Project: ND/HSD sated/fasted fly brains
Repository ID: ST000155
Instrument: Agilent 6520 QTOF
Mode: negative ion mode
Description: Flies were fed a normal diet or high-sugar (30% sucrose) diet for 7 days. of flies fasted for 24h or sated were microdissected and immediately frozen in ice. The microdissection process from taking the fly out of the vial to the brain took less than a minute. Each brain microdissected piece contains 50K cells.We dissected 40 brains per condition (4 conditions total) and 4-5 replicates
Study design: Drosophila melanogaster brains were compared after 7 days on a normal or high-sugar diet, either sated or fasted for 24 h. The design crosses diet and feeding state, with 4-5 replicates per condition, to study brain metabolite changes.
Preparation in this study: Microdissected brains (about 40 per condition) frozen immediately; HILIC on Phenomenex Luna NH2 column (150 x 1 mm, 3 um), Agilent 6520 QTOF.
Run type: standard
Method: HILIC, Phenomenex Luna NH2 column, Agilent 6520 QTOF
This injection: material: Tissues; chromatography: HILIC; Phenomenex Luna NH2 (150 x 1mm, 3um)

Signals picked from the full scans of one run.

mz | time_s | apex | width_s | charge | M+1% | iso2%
263.039 | 1890 | 5.7e2 | 10 | - | - | -
265.149 | 1891 | 1.2e3 | 25 | - | - | -
499.841 | 1891 | 6.6e2 | 53 | - | - | -
235.182 | 1892 | 8.5e2 | 21 | - | - | -
254.906 | 1893 | 7.9e2 | 84 | - | - | -
639.780 | 1893 | 5.8e2 | 61 | - | - | -
193.053 | 1894 | 1.1e3 | 9 | - | - | -
439.876 | 1894 | 9.2e2 | 39 | - | - | -
399.863 | 1894 | 8.2e2 | 28 | - | - | -
577.818 | 1895 | 9.5e2 | 64 | - | - | -
233.045 | 1895 | 7.6e2 | 5 | - | - | -
958.973 | 1895 | 7.0e2 | 24 | - | - | -
174.059 | 1895 | 5.4e2 | 28 | - | - | -
415.875 | 1896 | 1.1e3 | 32 | - | - | -
519.849 | 1896 | 1.0e3 | 55 | - | - | -
1030.012 | 1896 | 9.5e2 | 34 | - | - | -
501.837 | 1896 | 6.8e2 | 28 | - | - | -
478.834 | 1896 | 6.6e2 | 16 | - | - | -
257.925 | 1897 | 1.4e3 | 17 | - | - | -
209.933 | 1897 | 6.6e2 | 6 | - | - | -
227.201 | 1898 | 6.2e2 | 14 | - | - | -
380.904 | 1899 | 8.9e2 | 32 | - | - | -
983.988 | 1899 | 7.2e2 | 13 | - | - | -
1031.976 | 1899 | 5.8e2 | 56 | - | - | -
1042.039 | 1900 | 6.7e2 | 47 | - | - | -
657.786 | 1900 | 5.5e2 | 15 | - | - | -
596.791 | 1900 | 5.4e2 | 7 | - | - | -
176.928 | 1901 | 6.6e2 | 21 | - | - | -
173.077 | 1901 | 6.6e2 | 29 | - | - | -
417.072 | 1901 | 5.5e2 | 22 | - | - | -
193.055 | 1902 | 8.6e2 | 9 | - | - | -
212.916 | 1902 | 6.9e2 | 10 | - | - | -
553.815 | 1903 | 6.6e2 | 16 | - | - | -
807.990 | 1904 | 6.0e2 | 39 | - | - | -
374.857 | 1904 | 5.6e2 | 7 | - | - | -
622.821 | 1904 | 5.5e2 | 4 | - | - | -
477.838 | 1905 | 8.9e2 | 62 | - | - | -
257.924 | 1906 | 1.2e3 | 56 | - | - | -
233.045 | 1907 | 9.9e2 | 26 | - | - | -
150.938 | 1907 | 8.4e2 | 10 | - | - | -
